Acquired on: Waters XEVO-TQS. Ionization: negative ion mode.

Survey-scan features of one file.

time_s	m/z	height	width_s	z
767	311.070	3.1e6	221	-
767	338.661	3.0e6	126	-
767	311.454	2.7e6	37	-
767	220.676	2.6e6	16	-
767	399.027	2.5e6	50	-
767	282.582	2.3e6	124	-
767	398.963	2.2e6	13	-
769	154.862	7.2e6	71	-
769	154.926	6.5e6	137	-
769	310.941	3.3e6	137	-
769	451.454	3.2e6	55	-
769	284.310	3.2e6	153	-
769	179.639	3.0e6	55	-
769	396.850	2.6e6	18	-
769	297.050	2.6e6	24	-
769	498.311	2.3e6	26	-
772	173.172	6.3e6	105	-
772	118.753	5.7e6	47	-
772	197.180	4.2e6	92	-
772	284.246	3.3e6	95	-
772	265.297	3.1e6	76	-
772	292.953	2.9e6	90	-
772	421.368	2.8e6	18	-
772	353.128	2.7e6	42	-
772	292.761	2.2e6	37	-
775	172.980	9.8e6	53	-
775	252.813	3.0e6	16	-
775	632.476	2.5e6	26	-
777	135.719	3.8e6	42	-
777	256.911	3.7e6	18	-
777	175.093	3.1e6	32	-
777	267.154	2.5e6	32	-
777	257.103	2.4e6	63	-
777	136.232	2.3e6	42	-
777	89.110	2.1e6	26	-
780	157.295	3.4e6	42	-
780	180.343	2.3e6	21	-
780	176.822	2.3e6	55	-
783	420.983	2.9e6	158	-
783	397.042	2.8e6	34	-
